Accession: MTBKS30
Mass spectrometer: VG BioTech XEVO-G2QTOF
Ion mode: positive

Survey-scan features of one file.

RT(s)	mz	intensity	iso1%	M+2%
722	838.590	3.4e2	41	-
722	773.622	3.1e2	-	-
722	640.554	2.6e2	-	-
722	728.605	2.4e2	-	-
722	187.127	2.4e2	-	-
722	182.195	1.7e2	-	-
722	904.707	1.6e2	-	-
722	145.984	1.6e2	-	-
722	721.490	1.6e2	-	-
722	182.982	1.5e2	-	-
722	284.328	1.3e2	-	-
722	818.653	1.2e2	-	-
722	573.412	3.4e2	37	-
722	182.187	2.8e2	-	-
722	289.136	2.7e2	-	-
722	685.560	2.5e2	-	-
722	795.545	2.0e2	-	-
722	105.954	1.2e2	-	-
723	338.347	3.8e2	-	-
723	926.633	3.1e2	-	-
723	729.592	1.7e2	-	-
723	235.134	1.6e2	-	-
723	817.643	2.7e2	-	-
723	624.545	2.3e2	-	-
723	663.451	1.1e2	-	-
723	104.111	1.1e2	-	-
725	552.479	3.8e2	-	-
725	293.206	2.2e2	-	-
725	279.237	2.0e2	-	-
725	508.456	1.9e2	-	-
725	326.376	1.7e2	-	-
725	668.566	1.7e2	-	-
725	363.153	1.4e2	-	-
725	633.432	1.3e2	-	-
725	335.191	1.3e2	-	-
725	661.476	3.9e2	-	-
725	529.390	3.6e2	-	-
725	148.932	1.4e2	-	-
725	662.457	1.4e2	-	-
725	150.934	1.1e2	-	-
726	142.094	1.8e2	-	-
726	347.180	1.8e2	-	-
726	816.627	1.7e2	-	-
726	765.509	1.6e2	-	-
726	242.289	1.6e2	-	-
726	136.025	1.4e2	-	-
726	237.147	1.3e2	-	-
726	925.603	1.3e2	-	-
726	351.187	2.0e2	-	-
726	349.176	1.7e2	-	-
726	712.594	1.5e2	-	-
726	100.076	1.5e2	-	-
726	485.367	1.4e2	-	-
726	154.140	1.3e2	-	-
726	707.494	1.2e2	-	-
726	231.098	1.2e2	-	-
727	189.962	2.6e2	-	-
727	485.347	1.8e2	-	-
727	837.591	1.8e2	-	-
727	100.114	1.4e2	-	-
727	624.532	1.2e2	-	-
727	112.086	3.2e2	-	-
727	102.074	2.2e2	-	-
727	794.536	2.0e2	-	-
727	86.079	1.8e2	-	-
727	103.128	1.4e2	-	-
727	277.989	1.4e2	-	-
728	365.169	2.2e2	-	-
728	273.160	1.5e2	-	-
728	684.575	1.5e2	-	-
728	509.232	1.1e2	-	-
728	391.287	2.5e2	-	-
728	466.332	2.1e2	-	-
728	284.333	2.0e2	-	-
728	103.956	1.8e2	-	-
728	706.488	1.6e2	-	-
728	111.090	1.5e2	-	-
728	149.022	1.3e2	-	-
728	169.086	1.3e2	-	-
729	242.278	2.4e2	-	-
729	617.441	2.1e2	-	-
729	399.195	1.3e2	-	-
729	677.456	1.1e2	-	-
729	251.183	3.1e2	-	-
730	536.488	1.5e2	-	-
730	326.379	1.5e2	-	-
730	331.154	1.2e2	-	-
730	198.183	1.2e2	-	-
731	124.084	2.8e2	-	-
731	185.114	1.8e2	-	-
731	195.122	1.6e2	-	-
731	297.241	1.5e2	-	-
731	277.107	1.1e2	-	-
731	349.182	2.7e2	-	-
731	472.444	2.0e2	-	-
731	182.985	1.5e2	-	-
731	793.546	1.3e2	-	-
732	427.360	1.6e2	-	-
732	289.149	1.5e2	-	-
732	367.187	2.2e2	-	-
732	284.330	2.0e2	-	-
732	191.960	1.8e2	-	-
732	532.341	1.5e2	-	-
734	279.089	2.5e2	-	-
734	391.281	2.2e2	-	-
734	399.179	1.7e2	-	-
734	219.972	1.2e2	-	-
734	309.226	1.6e2	-	-
734	100.112	1.2e2	-	-
735	195.125	1.3e2	-	-
736	279.230	1.4e2	-	-
736	535.283	1.3e2	-	-
736	347.185	1.3e2	-	-
736	251.180	2.4e2	-	-
736	391.290	2.2e2	-	-
736	277.993	1.3e2	-	-
737	129.064	2.5e2	-	-
737	309.213	1.2e2	-	-
737	145.985	1.2e2	-	-
737	749.514	1.1e2	-	-
737	363.157	1.8e2	-	-
738	207.158	3.4e2	-	-
738	295.229	1.1e2	-	-
738	297.242	1.7e2	-	-
738	104.104	1.5e2	-	-
738	189.965	1.2e2	-	-
739	136.020	1.8e2	-	-
739	353.201	1.1e2	-	-
739	355.413	1.1e2	-	-
739	115.086	1.4e2	-	-
739	59.059	1.2e2	-	-
740	279.093	3.6e2	-	-
740	235.179	2.4e2	-	-
740	187.126	2.3e2	-	-
740	111.093	2.1e2	-	-
740	338.338	1.7e2	-	-
740	170.100	1.6e2	-	-
742	415.180	2.0e2	-	-
743	289.146	2.5e2	-	-
743	275.991	1.7e2	-	-
743	293.213	1.4e2	-	-
743	275.124	1.4e2	-	-
743	723.487	1.2e2	-	-
743	353.212	1.2e2	-	-
743	149.021	2.7e2	-	-
743	86.080	1.6e2	-	-
743	112.019	1.5e2	-	-
743	233.083	1.1e2	-	-
743	765.517	1.1e2	-	-
744	242.283	4.0e2	-	-
744	79.022	3.1e2	-	-
744	273.165	2.5e2	-	-
744	219.973	2.4e2	-	-
744	338.343	2.0e2	-	-
744	149.025	1.8e2	-	-
744	142.098	2.3e2	-	-
744	112.088	1.8e2	-	-
744	100.074	1.2e2	-	-
744	135.079	1.1e2	-	-
745	335.200	1.9e2	-	-
745	509.221	1.8e2	-	-
745	343.221	1.5e2	-	-
745	102.093	2.4e2	-	-
745	289.136	2.2e2	-	-
745	279.090	2.2e2	-	-
745	170.095	2.1e2	-	-
745	189.959	1.7e2	-	-
745	236.136	1.6e2	-	-
746	281.251	1.8e2	-	-
746	184.984	1.5e2	-	-
746	509.230	1.4e2	-	-
746	102.071	1.2e2	-	-
746	151.095	2.3e2	-	-
746	111.091	2.1e2	-	-
746	793.238	1.7e2	-	-
746	326.383	1.7e2	-	-
746	289.150	1.6e2	-	-
746	219.966	1.4e2	-	-
747	103.129	1.6e2	-	-
747	279.226	1.2e2	-	-
747	363.151	1.1e2	-	-
748	365.170	2.8e2	-	-
748	351.190	1.4e2	-	-
748	195.122	1.4e2	-	-
748	531.399	1.4e2	-	-
748	275.989	1.2e2	-	-
749	235.178	2.5e2	-	-
749	367.189	2.5e2	-	-
749	399.198	1.4e2	-	-
750	182.186	3.4e2	-	-
750	335.192	2.0e2	-	-
750	809.546	1.8e2	-	-
750	531.411	1.8e2	-	-
750	178.943	1.4e2	-	-
750	383.183	1.4e2	-	-
750	116.104	1.1e2	-	-
751	289.139	3.7e2	-	-
751	295.226	2.0e2	-	-
751	536.151	1.7e2	-	-
751	115.086	1.5e2	-	-
